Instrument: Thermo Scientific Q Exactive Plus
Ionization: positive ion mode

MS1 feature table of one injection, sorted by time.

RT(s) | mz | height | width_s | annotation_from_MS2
39 | 94.0450 | 6.5e7 | 3 |
39 | 91.5423 | 5.0e7 | 3 |
39 | 123.0401 | 3.1e7 | 2 |
39 | 111.0094 | 3.0e7 | 3 |
39 | 95.0437 | 1.1e7 | 3 |
39 | 94.5454 | 8.6e6 | 4 |
39 | 92.5410 | 8.4e6 | 3 |
39 | 139.5271 | 6.4e6 | 4 |
39 | 92.0426 | 5.2e6 | 4 |
39 | 94.5466 | 5.0e6 | 4 |
40 | 86.0965 | 2.0e8 | 4 | C5H12N+
40 | 128.0191 | 1.9e8 | 4 |
40 | 151.0351 | 1.8e8 | 4 |
40 | 82.0140 | 1.3e8 | 4 |
40 | 82.5372 | 1.2e8 | 4 |
40 | 241.9994 | 7.4e7 | 4 |
40 | 103.1229 | 6.1e7 | 4 |
40 | 100.0242 | 5.0e7 | 4 |
40 | 265.0154 | 3.7e7 | 3 |
40 | 83.5359 | 3.4e7 | 4 |
40 | 223.9889 | 3.4e7 | 3 |
40 | 112.0061 | 3.3e7 | 4 |
40 | 111.0102 | 2.8e7 | 3 |
40 | 83.0376 | 2.2e7 | 4 |
40 | 152.0360 | 2.2e7 | 4 |
40 | 83.0147 | 2.0e7 | 4 |
40 | 169.0457 | 1.9e7 | 4 |
40 | 146.0297 | 1.6e7 | 4 |
40 | 218.9835 | 1.3e7 | 3 |
40 | 86.9927 | 1.3e7 | 4 |
40 | 83.0388 | 1.2e7 | 4 |
40 | 125.9861 | 9.6e6 | 3 |
40 | 84.9598 | 9.5e6 | 3 |
40 | 200.9727 | 8.9e6 | 3 |
40 | 90.5257 | 6.9e6 | 2 |
40 | 149.9527 | 6.5e6 | 4 |
40 | 101.0251 | 6.3e6 | 4 |
42 | 188.1756 | 1.0e7 | 4 | N1-Acetylspermidine, C9H21N3O [M+H]+
42 | 147.1126 | 6.8e8 | 3 |
42 | 130.0861 | 3.2e8 | 3 |
42 | 84.0809 | 1.5e8 | 2 |
42 | 309.1653 | 2.0e7 | 3 | fructosyl-lysine, C12H24N2O7 [M+H]+
42 | 133.0970 | 1.9e7 | 3 |
42 | 129.1021 | 1.4e7 | 3 |
42 | 116.0705 | 1.3e7 | 3 |
42 | 215.0876 | 1.3e7 | 3 |
42 | 148.1098 | 4.7e6 | 3 |
43 | 175.1187 | 3.3e8 | 5 |
43 | 156.0767 | 1.2e8 | 3 | C6H10N3O2+
43 | 110.0712 | 2.1e7 | 3 |
43 | 185.0685 | 1.2e7 | 3 |
43 | 319.1608 | 5.2e6 | 6 |
44 | 213.0746 | 3.6e7 | 4 |
44 | 223.0244 | 2.4e7 | 3 |
44 | 194.0324 | 7.5e6 | 4 |
44 | 122.9243 | 7.1e7 | 2 |
44 | 265.1114 | 6.2e6 | 2 | C12H17N4OS+
45 | 246.1810 | 3.0e7 | 3 |
45 | 224.0763 | 9.0e6 | 4 |
45 | 241.0308 | 6.1e6 | 6 |
45 | 106.0861 | 4.7e6 | 3 |
46 | 104.1068 | 2.3e8 | 3 |
46 | 133.0606 | 3.7e7 | 3 |
46 | 185.0321 | 3.2e7 | 2 |
46 | 88.0393 | 1.9e7 | 3 |
46 | 116.0341 | 1.2e7 | 3 |
46 | 225.1232 | 8.7e6 | 3 |
46 | 305.1339 | 7.6e6 | 5 |
46 | 201.9333 | 7.1e6 | 3 |
46 | 132.1129 | 7.0e6 | 3 |
46 | 171.0165 | 6.3e6 | 3 |
46 | 226.1184 | 4.4e6 | 3 |
47 | 120.0653 | 2.6e8 | 3 |
47 | 130.0497 | 2.4e8 | 3 |
47 | 147.0763 | 1.8e8 | 3 | Glutamine, C5H10N2O3 [M+H]+
47 | 176.1027 | 1.6e8 | 3 | Citrulline, C6H13N3O3 [M+H]+
47 | 134.0446 | 1.3e8 | 3 | C4H7NO4 [M+H]+
47 | 84.0445 | 9.6e7 | 4 | C4H6NO+
47 | 159.0763 | 8.9e7 | 3 |
47 | 102.0548 | 5.9e7 | 3 |
47 | 214.0586 | 4.7e7 | 3 |
47 | 126.0218 | 2.1e7 | 4 |
47 | 253.1292 | 1.6e7 | 3 |
47 | 163.9776 | 1.0e7 | 3 |
47 | 272.1714 | 8.1e6 | 3 |
47 | 143.0814 | 7.9e6 | 2 |
47 | 113.0708 | 7.6e6 | 3 |
47 | 186.0161 | 7.5e6 | 3 |
47 | 205.1181 | 6.6e6 | 8 |
47 | 273.0747 | 6.2e6 | 2 |
47 | 244.1653 | 5.3e6 | 3 |
47 | 115.0864 | 4.9e6 | 3 |
47 | 148.0602 | 7.0e8 | 3 |
47 | 162.1123 | 3.9e8 | 2 | C7H16NO3+
47 | 229.1293 | 2.9e7 | 3 | C9H17N4O3+
47 | 219.0264 | 2.8e7 | 3 |
47 | 166.0531 | 1.8e7 | 3 | Methionine sulfoxide, C5H11NO3S [M+H]+
47 | 247.1398 | 1.2e7 | 3 | C9H19N4O4+
47 | 381.0787 | 1.1e7 | 3 |
47 | 490.1757 | 6.7e6 | 3 |
47 | 164.0917 | 6.5e6 | 3 |
47 | 203.0523 | 4.9e6 | 3 |
47 | 114.0660 | 4.7e6 | 2 |
47 | 177.0868 | 4.6e6 | 3 |
48 | 90.0548 | 1.7e8 | 3 |
48 | 175.0713 | 5.3e7 | 3 |
48 | 132.0767 | 9.0e6 | 2 |
48 | 235.0923 | 7.2e6 | 3 |
49 | 116.0704 | 8.2e8 | 2 |
49 | 146.1174 | 4.6e8 | 3 | C7H16NO2+
49 | 104.0705 | 5.6e7 | 3 |
49 | 260.0529 | 2.3e7 | 3 |
49 | 161.0920 | 2.2e7 | 3 | C6H13N2O3+
49 | 138.0548 | 1.6e7 | 4 |
49 | 276.1188 | 1.1e7 | 3 |
49 | 171.0763 | 7.6e6 | 3 |
49 | 205.0818 | 7.2e6 | 3 |
49 | 249.1079 | 7.0e6 | 3 |
49 | 263.0871 | 5.6e6 | 2 |
49 | 118.0859 | 1.2e8 | 2 |
49 | 131.1177 | 9.5e7 | 2 |
49 | 114.0913 | 2.9e7 | 3 |
49 | 222.0970 | 2.3e7 | 3 | C8H16NO6+
49 | 176.0917 | 1.1e7 | 4 |
49 | 186.0759 | 1.1e7 | 4 |
49 | 189.1231 | 1.0e7 | 4 |
49 | 277.1028 | 9.3e6 | 3 |
49 | 369.1499 | 9.0e6 | 4 |
49 | 190.1435 | 5.3e6 | 2 |
49 | 337.1601 | 4.7e6 | 3 |
50 | 141.0656 | 6.5e7 | 2 |
50 | 204.0865 | 4.5e7 | 6 |
50 | 101.0596 | 3.6e7 | 4 |
50 | 86.0963 | 2.4e7 | 3 |
50 | 100.0755 | 2.2e7 | 3 |
50 | 123.0550 | 1.9e7 | 2 |
50 | 112.0504 | 1.7e7 | 3 |
50 | 244.0926 | 1.3e7 | 3 |
50 | 144.1018 | 1.3e7 | 3 |
50 | 246.1082 | 9.7e6 | 3 |
50 | 220.0814 | 6.9e6 | 4 |
50 | 330.0925 | 5.9e6 | 3 |
50 | 160.0966 | 5.1e6 | 4 |
51 | 182.0809 | 3.8e8 | 2 | C9H12NO3+
51 | 159.1490 | 3.8e8 | 2 | C3:0 Cadaverine, C8H18N2O [M+H]+
51 | 150.0581 | 2.9e8 | 2 | Methionine, C5H11NO2S [M+H]+
51 | 137.0456 | 1.8e8 | 2 |
51 | 215.1389 | 1.4e8 | 2 | C10H19N2O3+
51 | 133.0316 | 7.6e7 | 2 |
51 | 165.0545 | 6.7e7 | 2 |
51 | 229.1544 | 6.5e7 | 2 |
51 | 136.0755 | 6.3e7 | 2 | C8H10NO+
51 | 130.0861 | 6.1e7 | 3 |
51 | 119.0894 | 5.5e7 | 3 |
51 | 217.1181 | 4.9e7 | 3 |
51 | 173.0919 | 3.9e7 | 3 |
51 | 187.1074 | 3.7e7 | 3 |
51 | 284.0985 | 3.6e7 | 2 | C10H14N5O5+
51 | 231.0973 | 3.4e7 | 3 |
51 | 163.0711 | 3.0e7 | 3 |
51 | 213.1230 | 2.9e7 | 3 |
51 | 203.1022 | 2.7e7 | 3 |
51 | 174.0759 | 2.4e7 | 3 | C7H12NO4+
51 | 245.1129 | 2.4e7 | 3 |
51 | 180.1017 | 2.4e7 | 2 |
51 | 153.0405 | 2.4e7 | 2 |
51 | 123.0438 | 2.2e7 | 2 |
51 | 175.1076 | 1.9e7 | 3 |
51 | 423.1600 | 1.9e7 | 2 |
51 | 121.0646 | 1.9e7 | 4 |
51 | 219.1337 | 1.8e7 | 3 |
51 | 113.0344 | 1.8e7 | 2 |
51 | 104.0526 | 1.7e7 | 2 |
51 | 230.1133 | 1.6e7 | 3 |
51 | 204.1228 | 1.4e7 | 2 |
51 | 269.0876 | 1.2e7 | 2 |
51 | 231.1337 | 1.2e7 | 3 |
51 | 434.1882 | 1.2e7 | 2 |
51 | 142.1225 | 1.2e7 | 2 |
51 | 245.1492 | 1.1e7 | 2 |
51 | 262.1282 | 1.1e7 | 2 |
51 | 119.0489 | 1.1e7 | 2 |
51 | 203.1388 | 1.1e7 | 2 |
51 | 158.0810 | 1.1e7 | 3 |
51 | 233.1493 | 1.0e7 | 3 |
51 | 268.1036 | 1.0e7 | 3 |
51 | 227.1388 | 9.5e6 | 3 |
51 | 147.0438 | 9.4e6 | 2 |
51 | 244.1289 | 9.4e6 | 3 |
51 | 244.2017 | 9.2e6 | 2 |
51 | 247.1286 | 8.8e6 | 3 |
51 | 146.0446 | 6.9e6 | 3 |
51 | 345.1873 | 6.8e6 | 2 |
51 | 128.0704 | 6.7e6 | 3 |
51 | 91.0540 | 6.4e6 | 4 |
51 | 143.0701 | 5.1e6 | 2 |
51 | 206.1020 | 4.9e6 | 3 |
51 | 254.1609 | 4.7e6 | 2 |
51 | 146.1306 | 4.7e6 | 3 |
51 | 240.0863 | 4.4e6 | 2 |
51 | 138.0911 | 1.1e7 | 3 | C8H12NO+
51 | 124.0392 | 8.6e6 | 3 |
51 | 233.1129 | 7.8e6 | 3 |
54 | 132.1017 | 1.0e9 | 5 |
54 | 86.0965 | 2.8e8 | 5 | C5H12N+
54 | 133.1051 | 6.8e7 | 5 |
54 | 87.0998 | 1.7e7 | 4 |
54 | 217.1545 | 1.0e7 | 4 |
54 | 279.1336 | 5.0e6 | 7 | C14H19N2O4+
54 | 173.1647 | 4.9e6 | 5 |
56 | 124.0392 | 1.0e7 | 5 |
56 | 127.0501 | 8.1e6 | 6 |
59 | 120.0807 | 1.5e7 | 4 |
61 | 166.0862 | 3.1e7 | 8 | C9H12NO2+
72 | 118.0861 | 1.6e7 | 5 |
76 | 150.0582 | 4.8e8 | 2 |
76 | 118.0861 | 4.0e8 | 2 |
76 | 145.1334 | 2.3e8 | 2 |
76 | 137.0457 | 1.5e8 | 2 |
76 | 133.0317 | 1.4e8 | 2 |
76 | 124.0392 | 1.3e8 | 2 |
76 | 153.0406 | 5.7e7 | 2 |
76 | 204.0866 | 3.7e7 | 2 |
76 | 113.0345 | 3.2e7 | 3 |
76 | 104.0528 | 3.1e7 | 2 |
76 | 160.1332 | 2.5e7 | 2 | C8H18NO2+
76 | 187.1076 | 2.4e7 | 2 |
76 | 130.0862 | 2.3e7 | 2 |
76 | 231.0975 | 2.1e7 | 2 |
76 | 166.0723 | 1.7e7 | 2 |
76 | 128.1069 | 1.5e7 | 2 |
76 | 116.0706 | 1.4e7 | 2 |
76 | 212.1393 | 1.4e7 | 2 | C10H18N3O2+
76 | 230.1863 | 1.3e7 | 2 |
76 | 550.2155 | 1.1e7 | 2 |
76 | 141.0658 | 1.1e7 | 2 |
76 | 173.0921 | 9.1e6 | 2 |
76 | 203.1025 | 8.9e6 | 2 |
76 | 174.0761 | 7.3e6 | 3 |
76 | 163.0713 | 7.0e6 | 3 |
76 | 423.1605 | 6.2e6 | 5 | C16H27N2O11+
76 | 230.1136 | 6.0e6 | 2 |
76 | 102.0549 | 5.9e6 | 2 |
76 | 353.1375 | 5.4e6 | 2 |
76 | 518.2438 | 5.3e6 | 2 |
76 | 245.1495 | 5.1e6 | 2 |
76 | 231.1339 | 4.4e6 | 2 |
76 | 186.0873 | 4.3e6 | 2 |
77 | 215.1391 | 4.4e7 | 3 |
77 | 217.1183 | 2.7e7 | 3 |
77 | 245.1132 | 1.4e7 | 3 |
77 | 227.1026 | 1.1e7 | 3 |
77 | 229.1547 | 9.2e6 | 3 |
77 | 213.1232 | 6.9e6 | 8 |
77 | 130.0498 | 4.6e6 | 5 |
79 | 180.1018 | 2.1e7 | 3 |
79 | 190.0708 | 4.3e6 | 4 | N-acetyl-dl-glutamic acid, C7H11NO5 [M+H]+
81 | 182.0809 | 3.4e8 | 5 |
81 | 165.0545 | 6.2e7 | 5 |
81 | 136.0755 | 5.4e7 | 5 | C8H10NO+
81 | 123.0439 | 2.0e7 | 5 |
81 | 119.0490 | 1.0e7 | 5 |
81 | 147.0439 | 9.8e6 | 5 |
81 | 91.0541 | 6.3e6 | 5 |
83 | 166.0861 | 3.0e7 | 20 | C9H12NO2+
83 | 120.0807 | 1.5e7 | 21 |
84 | 159.1491 | 2.0e8 | 5 | C3:0 Cadaverine, C8H18N2O [M+H]+
84 | 142.1225 | 6.6e6 | 4 |
86 | 86.0964 | 1.6e8 | 2 |
87 | 152.0566 | 1.3e7 | 4 |
88 | 86.0965 | 2.9e8 | 4 |
88 | 284.0986 | 3.0e7 | 5 |
89 | 132.0964 | 4.7e6 | 8 |
90 | 137.0456 | 3.2e7 | 8 |
90 | 175.1076 | 1.4e7 | 5 |
90 | 269.0877 | 1.3e7 | 6 |
90 | 162.0548 | 5.1e6 | 6 |
91 | 219.1338 | 1.3e7 | 5 |
91 | 121.0647 | 6.1e6 | 5 |
91 | 86.0965 | 1.2e8 | 5 |
93 | 233.1131 | 8.7e6 | 6 | C9H17N2O5+
93 | 86.0602 | 5.6e6 | 5 |
95 | 247.1288 | 5.8e6 | 6 |
96 | 86.0965 | 2.1e8 | 5 |
96 | 87.0998 | 1.2e7 | 5 |
97 | 132.1017 | 8.9e8 | 8 |
98 | 152.0566 | 2.0e7 | 7 | C5H6N5O+
98 | 268.1038 | 9.2e6 | 6 |
100 | 127.0501 | 1.1e7 | 6 |
100 | 153.0658 | 5.2e6 | 8 |
103 | 137.0457 | 3.8e7 | 4 |
105 | 215.1391 | 7.9e6 | 8 |
110 | 88.0757 | 8.7e6 | 3 |
110 | 151.0965 | 5.1e6 | 9 |
112 | 88.0757 | 1.9e7 | 3 |
114 | 88.0757 | 3.1e7 | 5 |
114 | 434.1887 | 4.6e6 | 6 |
117 | 121.0647 | 8.5e6 | 7 |
117 | 138.0913 | 7.7e6 | 7 | C8H12NO+
118 | 88.0758 | 4.0e7 | 3 |
125 | 88.0758 | 6.2e7 | 5 |
128 | 114.0913 | 4.7e6 | 17 |
131 | 100.0757 | 4.8e6 | 4 |
136 | 114.0914 | 5.1e6 | 8 |
137 | 100.0757 | 1.9e7 | 4 |
139 | 217.1548 | 6.7e6 | 7 |
141 | 120.0807 | 1.5e7 | 4 |
144 | 100.0756 | 1.2e8 | 6 |
147 | 120.0807 | 6.2e7 | 5 |
151 | 173.1648 | 5.4e6 | 8 | C9H21N2O+
154 | 100.0756 | 2.2e8 | 7 |
155 | 120.0807 | 1.2e8 | 8 |
157 | 100.0756 | 2.4e8 | 5 |
157 | 199.1439 | 5.2e6 | 9 | C10H19N2O2+
158 | 127.0501 | 1.1e7 | 11 |
162 | 166.0862 | 4.9e8 | 9 |
162 | 120.0807 | 2.5e8 | 9 |
162 | 121.0840 | 2.1e7 | 9 |
162 | 131.0491 | 5.4e6 | 9 |
162 | 103.0542 | 1.7e7 | 9 |
167 | 100.0757 | 1.9e7 | 5 |
173 | 114.0913 | 7.3e6 | 38 |
184 | 114.0914 | 7.9e6 | 9 |
194 | 189.1233 | 9.7e6 | 8 | C8H17N2O3+
201 | 247.1288 | 6.8e6 | 9 |
203 | 195.1227 | 1.4e7 | 11 |
203 | 240.1806 | 8.4e6 | 6 |
205 | 220.1181 | 2.4e7 | 11 | pantothenic acid, C9H17NO5 [M+H]+
206 | 114.0914 | 1.0e7 | 22 |
210 | 114.0913 | 1.1e7 | 5 |
215 | 114.0913 | 1.2e7 | 5 |
223 | 114.0914 | 1.4e7 | 7 |
227 | 229.1549 | 5.4e6 | 7 |
234 | 208.0605 | 4.3e6 | 6 |
237 | 279.1340 | 6.7e6 | 7 | tyrosyl-proline, C14H18N2O4 [M+H]+
239 | 114.0913 | 1.9e7 | 8 |
246 | 114.0914 | 2.2e7 | 7 |
252 | 114.0914 | 2.5e7 | 5 |
265 | 231.1704 | 7.1e6 | 6 |
268 | 239.1488 | 5.0e7 | 5 |
268 | 256.1753 | 1.9e7 | 5 | C10H22O6 [M+NH4]+
268 | 284.2066 | 1.4e7 | 5 |
271 | 114.0913 | 2.8e7 | 15 |
272 | 205.0972 | 1.8e8 | 5 |
272 | 188.0705 | 1.2e8 | 5 |
272 | 409.1868 | 8.2e6 | 4 |
273 | 253.1282 | 5.5e6 | 4 |
273 | 270.1548 | 5.3e6 | 4 |
274 | 229.1548 | 5.1e7 | 11 |
274 | 114.0913 | 3.1e7 | 3 |
284 | 114.0914 | 3.0e7 | 4 |
290 | 207.1494 | 6.7e6 | 4 |
295 | 211.1079 | 1.0e7 | 4 |
297 | 314.1811 | 8.1e6 | 7 |
302 | 300.2018 | 5.8e7 | 4 | C12H26O7 [M+NH4]+
302 | 283.1753 | 3.0e7 | 4 |
302 | 328.2331 | 1.1e7 | 4 |
305 | 114.0914 | 4.9e7 | 20 |
305 | 144.0809 | 1.0e7 | 6 | C10H10N+
307 | 144.0808 | 2.0e7 | 3 | C10H10N+
308 | 314.1810 | 9.5e6 | 3 |
308 | 161.1075 | 4.7e6 | 4 |
314 | 114.0914 | 5.4e7 | 13 |
321 | 208.0606 | 9.1e6 | 4 | C10H10NO4+
322 | 130.1591 | 1.2e7 | 4 |
325 | 221.1650 | 3.1e7 | 3 | C13H21N2O+
329 | 344.2281 | 6.4e7 | 5 | C14H30O8 [M+NH4]+
329 | 327.2015 | 1.7e7 | 4 | C14H31O8+
329 | 372.2593 | 5.0e6 | 5 |
329 | 263.1392 | 7.9e6 | 32 |
335 | 358.2072 | 1.1e7 | 3 |
336 | 270.1498 | 6.5e6 | 4 |
342 | 231.1131 | 1.1e7 | 4 | Tetrahydroharman-3-carboxylic acid, C13H14N2O2 [M+H]+
343 | 314.2175 | 4.3e6 | 6 |
352 | 388.2542 | 6.8e7 | 4 | C16H34O9 [M+NH4]+
352 | 371.2278 | 1.4e7 | 4 |
359 | 402.2336 | 9.9e6 | 3 |
365 | 328.1968 | 6.0e6 | 4 |
367 | 358.2437 | 4.3e6 | 4 |
368 | 114.0914 | 1.9e7 | 5 |
371 | 114.0914 | 2.0e7 | 6 |
371 | 446.2596 | 9.7e6 | 7 |
371 | 432.2805 | 6.0e7 | 5 |
371 | 415.2539 | 1.0e7 | 4 |
373 | 302.1501 | 8.4e6 | 10 |
377 | 114.0914 | 1.8e7 | 6 |
389 | 476.3064 | 5.1e7 | 5 |
389 | 459.2799 | 9.2e6 | 3 |
389 | 490.2857 | 7.6e6 | 8 |
390 | 372.2229 | 8.5e6 | 4 |
405 | 520.3327 | 5.6e7 | 3 |
405 | 503.3061 | 8.5e6 | 3 |
406 | 534.3119 | 6.9e6 | 7 |
409 | 114.0914 | 1.6e7 | 4 |
412 | 416.2492 | 8.2e6 | 3 |
414 | 114.0914 | 1.5e7 | 4 |
414 | 323.1604 | 4.8e6 | 6 |
417 | 114.0914 | 1.5e7 | 6 |
419 | 564.3589 | 3.8e7 | 4 | dodecaethylene glycol, C24H50O13 [M+NH4]+
419 | 547.3321 | 7.8e6 | 3 |
